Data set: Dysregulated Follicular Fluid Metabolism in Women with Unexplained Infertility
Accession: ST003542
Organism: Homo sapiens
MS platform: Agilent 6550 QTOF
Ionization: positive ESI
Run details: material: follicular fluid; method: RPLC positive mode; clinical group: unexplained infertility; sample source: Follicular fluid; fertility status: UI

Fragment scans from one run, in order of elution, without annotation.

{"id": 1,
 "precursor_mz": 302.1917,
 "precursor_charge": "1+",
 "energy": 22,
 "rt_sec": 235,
 "mass": [102.090,103.092,123.114,128.103,144.063,147.048,160.132,162.071,184.828,185.880,192.088,202.103,203.106,302.189],
 "h": [999,76,312,34,40,38,41,138,36,49,32,297,43,263]}

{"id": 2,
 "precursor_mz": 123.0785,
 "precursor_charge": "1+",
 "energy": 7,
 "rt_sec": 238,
 "mass": [105.033,107.045,123.079],
 "h": [31,41,999]}

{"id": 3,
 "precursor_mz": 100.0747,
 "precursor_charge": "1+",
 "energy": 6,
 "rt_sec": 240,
 "mass": [100.074,100.387],
 "h": [999,10]}

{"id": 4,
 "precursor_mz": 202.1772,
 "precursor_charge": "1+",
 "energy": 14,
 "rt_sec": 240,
 "mass": [102.089,123.115,158.061,202.177],
 "h": [999,121,32,831]}

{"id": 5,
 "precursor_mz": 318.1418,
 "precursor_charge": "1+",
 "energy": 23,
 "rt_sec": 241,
 "mass": [111.041,138.052,149.057,166.084,177.089,179.092,180.098,208.130,209.133],
 "h": [40,60,31,36,32,40,67,999,56]}

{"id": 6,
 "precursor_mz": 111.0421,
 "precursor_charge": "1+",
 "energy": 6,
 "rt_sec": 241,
 "mass": [110.055,111.018,111.042,111.079],
 "h": [9,32,999,118]}

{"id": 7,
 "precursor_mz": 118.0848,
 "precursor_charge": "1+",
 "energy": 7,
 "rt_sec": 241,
 "mass": [117.056,117.095,118.063,118.085,118.118],
 "h": [88,9,668,999,14]}

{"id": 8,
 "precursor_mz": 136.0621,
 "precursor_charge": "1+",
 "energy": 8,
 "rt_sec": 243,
 "mass": [104.060,105.076,107.044,108.083,109.024,109.050,109.062,110.070,111.042,119.025,119.082,136.059],
 "h": [119,134,238,368,131,369,478,194,552,274,319,999]}

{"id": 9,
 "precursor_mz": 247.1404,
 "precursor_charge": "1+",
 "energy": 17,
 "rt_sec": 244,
 "mass": [118.062,142.062,144.078,146.058,147.061,159.088,170.056,171.057,188.067,189.071],
 "h": [162,43,180,999,76,36,56,31,893,85]}

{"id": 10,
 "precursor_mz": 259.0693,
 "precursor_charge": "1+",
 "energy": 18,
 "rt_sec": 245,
 "mass": [111.042,123.042,131.047,139.036,139.073,143.000,149.057,150.058,151.073,152.077,167.067,177.089,203.006,213.025],
 "h": [436,999,459,459,148,185,743,120,748,161,201,369,694,139]}

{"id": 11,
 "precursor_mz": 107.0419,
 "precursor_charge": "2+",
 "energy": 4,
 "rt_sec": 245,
 "mass": [109.027,109.068,109.097,111.040],
 "h": [338,999,398,618]}

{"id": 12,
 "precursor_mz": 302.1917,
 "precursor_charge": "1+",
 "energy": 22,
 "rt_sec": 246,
 "mass": [102.090,103.092,123.116,128.105,139.035,139.072,142.086,142.119,145.046,162.073,184.828,202.104,203.108,302.193],
 "h": [999,98,172,81,75,70,70,54,304,200,87,839,68,271]}

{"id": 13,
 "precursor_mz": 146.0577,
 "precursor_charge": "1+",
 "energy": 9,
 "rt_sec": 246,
 "mass": [100.108,102.054,103.953,105.030,117.053,118.062,119.067,128.019,128.046,128.102,129.066,146.058],
 "h": [39,41,30,30,41,999,103,37,34,50,87,546]}

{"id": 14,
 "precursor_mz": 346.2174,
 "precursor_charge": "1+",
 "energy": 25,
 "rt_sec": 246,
 "mass": [102.090,123.114,346.219],
 "h": [999,208,55]}

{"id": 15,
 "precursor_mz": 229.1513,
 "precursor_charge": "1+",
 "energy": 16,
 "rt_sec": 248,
 "mass": [100.074,110.101,114.015,114.052,121.099,124.073,126.052,135.079,142.083,143.088,144.086,170.080,183.085,229.151],
 "h": [18,13,14,64,17,45,22,15,399,16,13,16,14,999]}

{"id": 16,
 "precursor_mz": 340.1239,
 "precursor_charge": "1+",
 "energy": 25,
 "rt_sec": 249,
 "mass": [111.041,132.999,138.051,151.071,152.104,166.084,167.066,173.054,180.100,195.099,201.072,208.129,217.079,230.109],
 "h": [106,219,112,301,135,171,141,999,105,440,176,671,164,156]}

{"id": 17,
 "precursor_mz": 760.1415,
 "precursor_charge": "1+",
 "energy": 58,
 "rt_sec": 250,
 "mass": [138.064,180.097,208.130],
 "h": [32,151,999]}

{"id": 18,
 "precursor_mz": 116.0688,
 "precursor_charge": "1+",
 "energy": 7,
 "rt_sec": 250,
 "mass": [115.006,115.052,115.098,116.057,116.068,116.102],
 "h": [110,457,19,275,999,70]}

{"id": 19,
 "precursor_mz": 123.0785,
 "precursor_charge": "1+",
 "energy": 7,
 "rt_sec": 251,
 "mass": [122.057,122.094,123.042,123.079,123.114,123.163],
 "h": [129,36,648,999,265,15]}

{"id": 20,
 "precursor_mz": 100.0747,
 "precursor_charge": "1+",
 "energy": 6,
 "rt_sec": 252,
 "mass": [100.074],
 "h": [999]}

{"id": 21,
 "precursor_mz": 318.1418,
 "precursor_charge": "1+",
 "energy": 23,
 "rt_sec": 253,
 "mass": [138.053,166.083,179.091,180.099,208.130,209.132],
 "h": [58,34,62,105,999,40]}

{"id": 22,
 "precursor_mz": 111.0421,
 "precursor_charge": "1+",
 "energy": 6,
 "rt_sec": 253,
 "mass": [110.060,110.094,111.041,111.078,111.100],
 "h": [13,132,999,122,29]}

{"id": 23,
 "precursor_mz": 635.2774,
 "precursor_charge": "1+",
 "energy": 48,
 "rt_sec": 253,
 "mass": [180.099,208.130,259.067],
 "h": [39,999,49]}

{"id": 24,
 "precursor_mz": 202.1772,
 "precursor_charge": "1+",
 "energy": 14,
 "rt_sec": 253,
 "mass": [102.089,103.092,109.064,115.978,123.079,123.115,129.070,143.081,143.999,146.112,158.061,175.012,184.166,202.177],
 "h": [972,52,63,43,47,108,74,39,43,37,61,32,58,999]}

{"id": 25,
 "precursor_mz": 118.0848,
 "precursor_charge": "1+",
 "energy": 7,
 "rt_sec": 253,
 "mass": [103.056,118.084],
 "h": [16,999]}

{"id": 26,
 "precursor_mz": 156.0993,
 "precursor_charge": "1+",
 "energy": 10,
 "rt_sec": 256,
 "mass": [110.094,111.100,156.099],
 "h": [123,10,999]}

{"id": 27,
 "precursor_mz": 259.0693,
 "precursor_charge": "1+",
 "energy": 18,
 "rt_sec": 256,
 "mass": [111.042,123.042,131.047,139.036,139.072,149.057,151.071,152.074,167.067,175.011,177.087,184.998,203.006,231.039],
 "h": [454,999,281,670,255,576,430,105,488,132,281,110,480,74]}

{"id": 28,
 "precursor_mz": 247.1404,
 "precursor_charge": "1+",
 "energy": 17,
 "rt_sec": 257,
 "mass": [105.032,111.041,117.072,118.063,132.971,142.061,144.078,146.057,159.089,170.056,188.067,189.072,201.099,211.107],
 "h": [56,44,33,130,59,34,208,999,35,57,968,61,36,36]}

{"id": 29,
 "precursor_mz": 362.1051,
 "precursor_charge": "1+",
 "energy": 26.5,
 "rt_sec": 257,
 "mass": [102.089,108.941,123.114,145.048,154.981,166.083,180.099,208.129,209.093,209.133,253.113,261.076,269.150,362.106],
 "h": [327,790,73,68,160,105,171,999,61,232,62,86,64,142]}

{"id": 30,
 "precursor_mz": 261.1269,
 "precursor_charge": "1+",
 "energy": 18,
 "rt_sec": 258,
 "mass": [104.056,105.032,123.042,124.046,133.052,140.042,140.076,149.057,150.062,152.076,157.002,203.007,204.011,261.127],
 "h": [30,47,156,53,29,32,34,29,68,56,30,50,41,999]}
